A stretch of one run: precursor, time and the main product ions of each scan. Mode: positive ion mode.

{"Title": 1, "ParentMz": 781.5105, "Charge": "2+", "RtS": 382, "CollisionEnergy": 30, "peaks": [[155.071,73],[161.133,36],[175.096,40],[177.112,227],[195.123,40],[199.096,33],[221.138,31],[226.926,30],[239.148,69],[243.123,53],[245.226,40],[283.176,67],[287.148,52],[289.252,37],[307.263,999],[308.267,138],[309.278,54],[327.201,31],[331.175,50],[375.201,45],[463.256,28],[551.325,29]]}

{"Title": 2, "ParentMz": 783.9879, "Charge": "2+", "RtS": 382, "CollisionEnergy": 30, "peaks": [[184.073,588],[261.130,85],[305.157,92],[307.263,627],[308.266,110],[309.279,134],[349.183,114],[393.208,96],[437.235,160],[481.262,149],[525.287,135],[569.311,96],[1243.690,999],[1244.692,423],[1287.714,498],[1288.718,215],[1329.810,134],[1373.839,135],[1374.831,82],[1417.862,118],[1549.933,124],[1550.935,80]]}

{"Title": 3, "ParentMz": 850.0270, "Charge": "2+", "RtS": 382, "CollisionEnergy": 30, "peaks": [[305.158,87],[307.263,714],[308.266,125],[309.279,89],[349.183,115],[393.209,130],[437.235,174],[481.262,184],[525.288,174],[569.313,109],[655.441,91],[699.466,105],[1373.831,94],[1375.767,999],[1376.762,511],[1417.860,120],[1419.793,416],[1420.786,205],[1461.890,134],[1505.920,133],[1549.943,95],[1653.028,84]]}

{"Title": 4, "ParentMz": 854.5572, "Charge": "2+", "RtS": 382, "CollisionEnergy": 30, "peaks": [[155.071,78],[175.096,63],[177.112,281],[184.073,81],[195.123,58],[199.096,46],[221.138,40],[239.149,72],[243.123,35],[245.225,37],[283.175,57],[287.150,36],[289.251,43],[307.263,999],[307.309,34],[308.266,164],[309.277,87],[321.279,58],[327.201,48],[333.279,38],[351.288,44],[1685.040,45]]}

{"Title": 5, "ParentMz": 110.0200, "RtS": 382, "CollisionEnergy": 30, "peaks": [[42.034,207],[68.993,94],[69.994,39],[77.999,641],[78.999,300],[82.997,38],[83.997,38],[87.004,365],[88.004,386],[89.008,199],[90.008,96],[93.002,14],[97.010,19],[98.014,74],[99.014,40],[110.020,999]]}

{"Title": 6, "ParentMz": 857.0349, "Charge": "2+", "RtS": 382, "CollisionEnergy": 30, "peaks": [[177.112,183],[184.073,218],[283.019,125],[305.158,117],[307.263,999],[308.267,190],[309.278,130],[349.183,170],[393.209,179],[437.237,206],[481.260,270],[525.289,267],[569.313,193],[613.342,129],[655.437,107],[1389.785,855],[1390.777,483],[1431.886,122],[1433.814,299],[1475.904,137],[1519.927,177],[1563.969,153]]}

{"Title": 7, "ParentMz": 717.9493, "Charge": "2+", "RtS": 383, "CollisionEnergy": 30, "peaks": [[184.073,361],[261.131,64],[282.279,69],[299.258,80],[306.279,153],[307.260,462],[308.261,75],[313.274,204],[314.277,97],[393.209,104],[437.237,134],[481.263,107],[577.519,385],[1111.609,999],[1112.609,353],[1155.635,691],[1156.637,310],[1197.729,87],[1241.763,93],[1285.792,95],[1417.873,220],[1418.867,150]]}

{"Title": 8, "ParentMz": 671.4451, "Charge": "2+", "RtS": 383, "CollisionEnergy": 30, "peaks": [[149.133,58],[155.070,108],[161.133,52],[163.149,62],[175.096,72],[177.112,277],[195.123,79],[199.096,73],[239.149,68],[243.123,75],[245.228,106],[263.237,80],[282.280,105],[287.150,100],[300.289,55],[307.263,999],[308.268,172],[331.175,60],[335.167,65],[375.202,49],[652.623,80],[653.624,85]]}

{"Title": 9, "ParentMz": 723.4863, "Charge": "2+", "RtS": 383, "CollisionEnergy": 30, "peaks": [[155.070,30],[177.112,102],[178.115,30],[184.072,48],[195.121,39],[239.148,27],[306.278,75],[307.261,201],[308.265,80],[309.275,65],[313.272,55],[341.265,44],[495.266,505],[496.265,60],[551.328,999],[552.334,102],[607.264,32],[607.391,696],[607.501,29],[608.394,91],[663.457,160],[705.580,87]]}

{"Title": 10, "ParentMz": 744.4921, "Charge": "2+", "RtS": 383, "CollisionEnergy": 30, "peaks": [[155.070,38],[177.112,83],[184.073,999],[199.097,21],[239.149,22],[265.254,20],[299.257,40],[306.279,77],[307.263,222],[308.262,20],[308.295,33],[309.282,28],[603.534,307],[1464.878,38]]}

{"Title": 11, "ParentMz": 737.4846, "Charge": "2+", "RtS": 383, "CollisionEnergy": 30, "peaks": [[155.071,83],[163.148,55],[175.095,89],[177.112,358],[178.115,50],[195.123,111],[199.097,57],[226.931,49],[239.149,86],[243.122,62],[245.226,55],[263.237,56],[283.176,90],[287.149,75],[307.263,999],[308.266,426],[309.278,427],[310.282,69],[331.175,59],[375.202,59],[433.232,239],[457.231,47]]}

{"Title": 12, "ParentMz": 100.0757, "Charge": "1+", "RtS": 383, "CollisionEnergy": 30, "peaks": [[59.060,34],[100.076,999]]}

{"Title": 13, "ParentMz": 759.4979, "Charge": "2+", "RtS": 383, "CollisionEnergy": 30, "peaks": [[155.070,62],[175.097,45],[177.112,226],[184.073,773],[185.076,37],[195.122,66],[221.139,37],[239.150,84],[243.123,38],[245.226,53],[263.237,48],[283.175,50],[287.150,58],[289.253,38],[307.263,999],[308.267,108],[309.277,42],[313.274,159],[314.277,42],[327.200,45],[331.175,52],[375.201,39]]}

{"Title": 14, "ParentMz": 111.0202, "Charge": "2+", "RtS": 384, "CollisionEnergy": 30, "peaks": [[69.994,60],[78.999,407],[79.997,66],[83.997,124],[88.004,229],[89.002,30],[90.008,22],[90.507,999],[91.009,61],[91.505,153],[98.000,26],[99.512,517],[100.014,40],[100.510,67],[111.020,661],[115.964,112],[131.534,57],[133.975,56],[138.980,72]]}

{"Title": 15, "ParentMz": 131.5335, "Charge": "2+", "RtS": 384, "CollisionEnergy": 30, "peaks": [[69.994,32],[78.999,109],[86.096,367],[88.004,108],[90.507,716],[91.009,41],[91.505,93],[99.512,553],[100.014,32],[100.510,74],[111.020,999],[111.522,91],[112.018,126],[115.964,30],[131.533,133],[133.975,22],[138.980,26]]}

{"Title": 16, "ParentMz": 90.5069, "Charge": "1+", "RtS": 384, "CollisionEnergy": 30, "peaks": [[44.050,999]]}

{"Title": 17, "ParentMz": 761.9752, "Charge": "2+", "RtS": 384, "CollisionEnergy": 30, "peaks": [[184.073,999],[185.077,143],[307.263,174],[308.268,28],[309.279,30],[393.212,23],[437.235,39],[457.234,23],[481.260,37],[495.266,23],[525.288,24],[551.327,40],[607.391,31],[1199.661,290],[1200.661,135],[1243.688,181],[1244.690,68],[1285.787,28],[1329.822,30],[1373.848,29],[1505.917,58],[1506.932,32]]}

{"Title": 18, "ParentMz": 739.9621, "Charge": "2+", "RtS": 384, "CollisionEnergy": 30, "peaks": [[261.130,61],[305.156,63],[306.280,475],[307.263,503],[308.266,97],[309.278,145],[349.183,70],[393.209,82],[437.235,121],[481.263,107],[525.290,69],[1023.548,66],[1155.635,999],[1156.639,375],[1197.727,65],[1199.663,663],[1200.662,269],[1241.757,75],[1285.794,85],[1329.818,76],[1461.888,207],[1462.884,121]]}

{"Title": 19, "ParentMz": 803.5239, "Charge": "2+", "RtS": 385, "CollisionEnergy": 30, "peaks": [[155.070,67],[175.096,51],[177.112,222],[184.073,136],[199.097,33],[221.139,40],[239.148,63],[243.123,51],[245.228,54],[263.238,33],[282.278,60],[283.175,48],[289.253,50],[300.290,52],[307.263,999],[308.266,125],[309.279,52],[318.302,40],[327.201,48],[331.174,31],[622.614,225],[623.616,168]]}

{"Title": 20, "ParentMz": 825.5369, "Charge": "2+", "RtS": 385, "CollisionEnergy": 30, "peaks": [[155.070,56],[161.133,34],[163.148,29],[175.096,54],[177.112,184],[184.073,311],[185.077,39],[199.096,34],[221.138,39],[239.149,65],[245.226,42],[283.175,44],[287.148,30],[289.252,39],[307.263,999],[308.267,147],[309.279,113],[327.202,35],[351.291,37],[371.227,27],[375.202,28],[419.227,29]]}

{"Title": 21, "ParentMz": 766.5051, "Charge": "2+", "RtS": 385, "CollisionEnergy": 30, "peaks": [[155.070,83],[161.133,40],[175.097,59],[177.112,282],[184.074,201],[195.123,66],[199.097,46],[221.139,48],[239.149,67],[243.122,44],[245.226,57],[263.238,47],[283.175,61],[287.149,46],[289.252,55],[307.263,999],[308.265,168],[309.278,89],[321.279,94],[331.176,43],[665.323,43],[1508.933,80]]}

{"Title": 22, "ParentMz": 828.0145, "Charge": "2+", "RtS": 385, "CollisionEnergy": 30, "peaks": [[165.114,150],[184.073,108],[307.263,690],[308.268,122],[309.279,165],[349.183,116],[437.235,100],[481.261,164],[525.289,112],[699.466,122],[743.491,148],[787.518,110],[1329.792,89],[1331.740,999],[1332.741,421],[1375.769,413],[1376.766,224],[1417.872,100],[1461.899,128],[1505.911,101],[1609.000,109],[1637.999,92]]}

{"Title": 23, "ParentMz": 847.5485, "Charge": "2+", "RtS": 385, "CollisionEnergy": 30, "peaks": [[155.070,65],[175.097,61],[177.112,230],[184.073,85],[221.139,36],[239.149,58],[245.227,36],[264.268,97],[282.279,250],[283.176,54],[283.283,66],[289.254,46],[300.290,93],[307.263,999],[308.267,156],[309.279,70],[310.312,65],[327.200,37],[648.626,105],[649.631,100],[666.639,521],[667.643,413]]}

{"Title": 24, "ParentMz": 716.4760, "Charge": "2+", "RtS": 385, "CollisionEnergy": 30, "peaks": [[155.070,127],[175.097,60],[177.112,282],[184.073,52],[195.122,87],[239.148,97],[239.237,63],[245.227,70],[263.237,69],[282.280,313],[283.175,79],[287.149,60],[306.279,999],[307.263,968],[308.267,424],[309.278,355],[310.282,64],[313.274,739],[331.176,55],[339.288,61],[341.304,59],[575.504,136]]}

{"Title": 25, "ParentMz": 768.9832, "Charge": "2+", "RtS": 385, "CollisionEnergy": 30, "peaks": [[184.073,999],[305.157,61],[307.263,415],[308.265,63],[309.279,58],[349.186,68],[393.209,91],[437.235,126],[481.262,122],[525.291,83],[627.535,74],[873.468,54],[1199.647,57],[1213.675,523],[1214.672,222],[1257.700,261],[1258.708,137],[1299.803,57],[1343.838,77],[1387.857,52],[1519.933,85],[1520.945,72]]}

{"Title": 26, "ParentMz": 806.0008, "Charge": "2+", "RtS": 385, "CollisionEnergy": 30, "peaks": [[184.073,158],[305.158,83],[307.263,600],[308.266,98],[309.280,120],[349.183,79],[393.211,130],[437.237,154],[481.263,120],[525.287,119],[699.469,106],[743.494,118],[787.519,78],[1287.714,999],[1288.712,475],[1329.824,79],[1331.739,545],[1332.745,223],[1373.839,97],[1417.855,126],[1461.893,90],[1593.974,91]]}

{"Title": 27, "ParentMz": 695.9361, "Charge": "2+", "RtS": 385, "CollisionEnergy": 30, "peaks": [[262.253,69],[307.263,508],[308.267,70],[309.279,191],[349.185,64],[354.270,69],[355.271,62],[393.209,120],[437.235,121],[481.262,92],[552.332,80],[608.393,77],[678.638,154],[1067.583,999],[1068.584,461],[1111.609,871],[1112.610,342],[1153.709,92],[1197.730,116],[1241.758,85],[1373.842,339],[1374.841,223]]}

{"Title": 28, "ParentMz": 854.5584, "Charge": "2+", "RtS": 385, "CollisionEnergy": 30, "peaks": [[155.070,113],[161.133,37],[175.096,74],[177.112,339],[184.073,78],[195.123,54],[199.096,33],[221.139,44],[239.149,76],[245.226,34],[283.176,61],[287.149,35],[289.253,39],[307.263,999],[308.266,202],[309.278,121],[321.280,75],[327.201,40],[333.279,33],[335.295,45],[351.289,47],[371.227,39]]}

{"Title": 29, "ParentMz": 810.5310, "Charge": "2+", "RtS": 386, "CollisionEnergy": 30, "peaks": [[155.071,25],[177.112,80],[184.073,999],[239.149,23],[283.176,22],[307.263,287],[308.266,39],[309.277,20]]}

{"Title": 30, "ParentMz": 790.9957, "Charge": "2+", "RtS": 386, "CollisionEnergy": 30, "peaks": [[177.111,116],[184.073,995],[185.076,195],[261.132,135],[305.159,123],[307.263,805],[308.262,136],[349.184,152],[393.210,173],[437.234,215],[481.262,257],[525.287,217],[569.316,108],[1257.702,999],[1258.710,497],[1301.732,444],[1302.738,234],[1343.818,154],[1387.856,143],[1431.880,103],[1563.964,143],[1564.971,111]]}

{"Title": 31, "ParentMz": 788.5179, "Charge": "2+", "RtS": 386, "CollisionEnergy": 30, "peaks": [[177.112,43],[184.073,999],[185.077,74],[307.263,154]]}

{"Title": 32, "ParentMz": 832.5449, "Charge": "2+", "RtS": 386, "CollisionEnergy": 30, "peaks": [[155.070,96],[175.097,66],[177.112,282],[184.073,284],[195.122,69],[221.084,95],[239.148,77],[281.051,53],[282.280,97],[283.175,67],[287.150,46],[299.061,67],[307.263,999],[308.267,196],[309.278,105],[321.279,62],[355.070,216],[356.070,66],[359.029,46],[634.614,65],[652.625,312],[653.626,99]]}

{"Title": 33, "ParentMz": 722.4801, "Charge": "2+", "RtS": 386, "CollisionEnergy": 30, "peaks": [[155.070,106],[161.132,59],[177.112,267],[184.073,494],[185.076,92],[195.122,84],[199.096,70],[239.149,79],[243.124,56],[245.226,56],[283.175,66],[287.149,56],[306.280,364],[307.263,999],[308.266,183],[309.279,129],[321.279,96],[495.265,248],[551.329,483],[607.392,326],[663.453,64],[1420.884,108]]}

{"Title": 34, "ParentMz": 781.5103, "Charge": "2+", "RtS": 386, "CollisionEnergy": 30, "peaks": [[155.070,77],[175.097,49],[177.112,204],[184.073,39],[195.122,59],[199.096,44],[226.928,34],[239.148,59],[243.123,48],[245.227,55],[263.237,33],[283.175,40],[287.148,37],[289.254,34],[307.263,999],[308.267,109],[309.279,109],[327.201,35],[331.175,36],[351.290,35],[371.227,35],[781.505,136]]}

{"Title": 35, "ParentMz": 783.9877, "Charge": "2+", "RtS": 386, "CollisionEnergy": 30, "peaks": [[184.073,852],[305.157,80],[307.263,595],[308.267,116],[309.279,141],[349.184,86],[393.210,98],[437.237,111],[481.261,133],[655.438,86],[699.468,93],[743.497,114],[787.520,82],[1243.688,999],[1244.690,395],[1287.712,534],[1288.717,224],[1329.805,97],[1373.851,82],[1417.887,82],[1549.939,129],[1550.924,84]]}

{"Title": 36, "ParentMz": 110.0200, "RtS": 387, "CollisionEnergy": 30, "peaks": [[42.034,186],[68.993,87],[69.993,32],[77.999,683],[78.999,277],[82.996,31],[83.997,30],[87.004,361],[88.004,344],[89.008,197],[90.008,78],[97.010,22],[98.014,73],[99.014,34],[110.020,999]]}

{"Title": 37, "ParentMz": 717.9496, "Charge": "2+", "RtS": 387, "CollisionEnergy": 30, "peaks": [[184.073,383],[282.279,103],[283.284,64],[299.258,147],[306.280,222],[307.268,432],[308.269,67],[309.278,136],[313.273,326],[314.277,154],[349.183,65],[393.209,89],[437.235,95],[481.263,76],[577.519,483],[1111.610,999],[1112.610,379],[1155.636,763],[1156.639,313],[1241.768,76],[1417.871,245],[1418.863,180]]}

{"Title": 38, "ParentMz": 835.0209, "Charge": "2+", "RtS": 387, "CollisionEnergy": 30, "peaks": [[173.078,200],[177.112,135],[184.073,844],[261.131,120],[305.156,132],[307.263,819],[308.266,165],[309.280,148],[349.184,134],[355.069,131],[393.209,181],[437.235,228],[481.262,270],[525.284,246],[569.314,156],[655.440,108],[1345.759,999],[1346.758,463],[1387.865,119],[1389.789,366],[1390.777,213],[1431.883,149]]}

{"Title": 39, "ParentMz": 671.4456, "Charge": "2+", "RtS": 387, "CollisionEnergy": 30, "peaks": [[149.133,54],[155.071,96],[161.133,54],[175.097,59],[177.112,287],[195.123,61],[199.097,65],[226.939,58],[239.149,87],[243.123,62],[245.226,82],[263.238,77],[282.279,74],[283.175,63],[287.150,77],[307.263,999],[308.266,157],[309.279,139],[331.176,59],[335.166,60],[652.623,102],[653.626,85]]}

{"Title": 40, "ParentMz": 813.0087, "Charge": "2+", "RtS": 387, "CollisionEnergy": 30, "peaks": [[177.112,30],[184.073,999],[185.077,58],[305.157,40],[307.263,170],[308.267,35],[309.277,33],[349.183,27],[393.208,32],[437.236,40],[481.261,57],[525.287,44],[552.534,135],[553.540,38],[569.310,30],[1301.728,215],[1302.739,90],[1345.760,88],[1346.767,34],[1387.861,28],[1431.876,32],[1607.994,27]]}

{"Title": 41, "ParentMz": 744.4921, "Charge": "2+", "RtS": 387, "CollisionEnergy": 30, "peaks": [[155.071,53],[175.096,30],[177.112,105],[184.073,999],[195.123,25],[239.149,36],[243.122,27],[263.236,24],[283.175,25],[289.252,23],[299.259,55],[306.279,84],[307.263,388],[308.265,36],[308.297,33],[309.276,33],[313.275,22],[321.279,28],[339.289,20],[603.535,314]]}

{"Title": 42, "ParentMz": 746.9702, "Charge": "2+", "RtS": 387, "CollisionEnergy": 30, "peaks": [[184.073,999],[185.077,50],[299.258,24],[305.157,26],[307.263,129],[308.266,21],[349.181,23],[393.213,30],[437.234,41],[481.264,38],[525.286,20],[605.550,73],[1155.639,21],[1169.648,187],[1170.656,73],[1213.677,121],[1214.675,44],[1255.771,22],[1299.797,27],[1475.911,42],[1476.897,27]]}

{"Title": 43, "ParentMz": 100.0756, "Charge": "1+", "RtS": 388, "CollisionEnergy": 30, "peaks": [[59.060,30],[100.076,999]]}

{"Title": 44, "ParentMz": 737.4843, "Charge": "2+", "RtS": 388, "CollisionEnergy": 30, "peaks": [[155.071,62],[161.132,34],[175.097,54],[177.112,215],[184.073,95],[185.076,36],[195.123,43],[199.096,40],[221.137,36],[239.149,49],[243.124,38],[245.226,55],[263.238,36],[283.176,58],[287.150,46],[289.253,42],[307.263,999],[307.309,34],[308.267,136],[309.279,102],[331.175,38],[551.327,33]]}

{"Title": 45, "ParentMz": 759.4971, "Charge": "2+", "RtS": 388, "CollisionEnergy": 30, "peaks": [[155.070,42],[175.096,27],[177.112,154],[181.086,21],[184.073,999],[185.077,59],[195.123,43],[199.096,25],[239.149,51],[243.122,22],[245.226,33],[263.237,34],[283.175,37],[287.150,31],[289.253,33],[307.263,691],[308.267,98],[309.278,42],[313.273,161],[314.277,36],[331.175,39],[339.289,29]]}

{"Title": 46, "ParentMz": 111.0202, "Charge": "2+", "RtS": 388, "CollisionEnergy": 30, "peaks": [[69.994,61],[78.999,393],[79.997,59],[83.997,161],[88.004,221],[89.002,35],[90.008,22],[90.507,999],[91.009,63],[91.505,150],[98.000,32],[99.512,573],[100.014,43],[100.510,87],[111.020,672],[115.964,123],[131.534,74],[133.975,58],[138.980,79],[139.987,22]]}

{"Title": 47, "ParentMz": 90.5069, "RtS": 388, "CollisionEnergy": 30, "peaks": [[44.049,999],[45.053,33]]}

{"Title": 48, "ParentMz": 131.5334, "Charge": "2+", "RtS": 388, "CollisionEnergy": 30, "peaks": [[69.994,29],[78.999,101],[86.096,319],[88.004,103],[90.507,702],[91.009,41],[91.505,84],[99.512,531],[100.014,32],[100.510,64],[111.020,999],[111.522,79],[112.018,119],[115.964,28],[131.533,131],[133.975,21],[138.980,32]]}

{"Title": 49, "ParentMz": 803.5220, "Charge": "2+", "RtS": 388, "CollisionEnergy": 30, "peaks": [[155.070,70],[175.097,60],[177.112,232],[184.073,333],[239.150,63],[245.227,49],[264.269,123],[282.279,223],[283.176,57],[283.284,50],[289.254,47],[300.289,220],[307.263,999],[308.266,190],[309.279,123],[318.300,96],[604.602,77],[605.607,53],[622.613,618],[623.617,482],[640.621,82],[641.629,52]]}

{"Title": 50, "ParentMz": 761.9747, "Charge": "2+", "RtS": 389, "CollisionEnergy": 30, "peaks": [[184.073,999],[185.077,148],[307.263,71],[457.232,26],[495.266,23],[551.330,36],[607.392,29],[1199.660,127],[1200.663,50],[1243.690,60],[1244.688,28]]}

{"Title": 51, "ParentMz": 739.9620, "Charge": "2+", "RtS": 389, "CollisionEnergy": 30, "peaks": [[306.279,911],[307.263,509],[308.265,101],[309.278,170],[310.281,88],[337.273,100],[433.232,69],[434.236,65],[437.237,102],[481.262,89],[699.466,93],[743.488,95],[1155.634,999],[1156.636,367],[1199.661,568],[1200.662,250],[1241.755,89],[1285.793,69],[1329.810,85],[1432.885,86],[1461.891,165],[1462.894,93]]}

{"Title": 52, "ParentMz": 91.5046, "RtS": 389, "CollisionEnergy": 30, "peaks": [[44.962,933],[65.579,999]]}

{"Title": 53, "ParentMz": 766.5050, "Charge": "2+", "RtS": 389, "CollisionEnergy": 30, "peaks": [[155.070,107],[175.097,63],[175.148,47],[177.112,281],[184.073,151],[195.123,100],[199.095,53],[221.138,42],[239.149,87],[243.122,49],[245.226,42],[283.175,73],[287.150,62],[289.251,50],[307.263,999],[308.266,151],[309.278,83],[321.278,119],[331.176,51],[375.201,41],[461.262,43],[665.321,55]]}

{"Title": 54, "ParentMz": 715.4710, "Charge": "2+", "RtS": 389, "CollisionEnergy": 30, "peaks": [[149.133,52],[155.071,56],[163.150,38],[175.097,55],[177.112,208],[195.121,65],[199.097,59],[239.148,76],[245.226,54],[263.237,52],[283.175,54],[287.150,48],[306.280,85],[307.263,999],[308.266,112],[309.278,92],[313.274,49],[327.200,39],[331.175,46],[339.290,119],[340.293,39],[715.479,334]]}

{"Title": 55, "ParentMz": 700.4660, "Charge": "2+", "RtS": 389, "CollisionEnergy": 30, "peaks": [[155.070,138],[163.148,69],[175.097,70],[177.112,267],[195.123,80],[199.096,76],[239.149,101],[243.122,90],[245.227,64],[263.237,67],[264.269,95],[282.279,89],[287.149,95],[289.250,61],[307.263,999],[308.264,156],[309.279,139],[311.295,117],[321.278,80],[664.625,75],[682.637,105],[1376.844,81]]}

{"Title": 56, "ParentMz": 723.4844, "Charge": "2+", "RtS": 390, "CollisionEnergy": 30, "peaks": [[155.069,39],[161.132,28],[177.112,107],[184.072,45],[195.120,31],[239.148,29],[243.122,31],[306.276,55],[307.261,274],[308.264,143],[309.278,68],[313.270,56],[439.197,32],[495.266,578],[551.328,999],[551.485,30],[552.332,116],[607.391,693],[608.397,88],[663.452,167],[664.453,29],[705.569,63]]}

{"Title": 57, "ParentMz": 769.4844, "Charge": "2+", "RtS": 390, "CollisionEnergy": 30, "peaks": [[177.112,85],[184.073,999],[217.104,90],[261.131,117],[305.158,124],[307.263,758],[308.267,116],[309.279,124],[349.183,153],[393.208,161],[437.235,175],[481.261,247],[525.289,115],[1199.661,149],[1213.676,894],[1214.675,493],[1215.675,155],[1257.702,460],[1258.702,290],[1299.799,97],[1519.932,161],[1520.925,168]]}

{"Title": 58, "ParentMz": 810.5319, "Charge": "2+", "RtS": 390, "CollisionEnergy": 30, "peaks": [[155.071,26],[177.112,66],[184.073,999],[264.269,21],[307.263,247],[308.266,35],[309.278,27],[321.278,28],[552.533,22]]}

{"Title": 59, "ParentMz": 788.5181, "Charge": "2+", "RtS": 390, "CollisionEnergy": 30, "peaks": [[177.112,41],[184.073,999],[185.077,82],[186.078,22],[307.263,159],[309.277,20]]}

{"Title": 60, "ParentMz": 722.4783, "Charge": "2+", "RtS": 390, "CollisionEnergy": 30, "peaks": [[155.070,96],[161.132,52],[177.112,240],[184.073,368],[185.076,88],[195.122,90],[199.096,79],[226.942,51],[239.149,94],[243.123,80],[263.237,80],[283.176,65],[306.279,310],[307.263,999],[308.267,110],[309.279,133],[321.280,119],[331.177,66],[495.266,220],[551.330,497],[607.390,365],[663.453,82]]}

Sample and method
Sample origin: Lacticaseibacillus casei
Instrument: Thermo Orbitrap Exploris 120
Material: bacterial cells
Genotype: wild type
Method: positive ion mode, reversed phase
Dose: 1.5 mM
Treatment: hydrogen peroxide oxidative stress
Medium: MRS
Time: 2 hours
Dataset: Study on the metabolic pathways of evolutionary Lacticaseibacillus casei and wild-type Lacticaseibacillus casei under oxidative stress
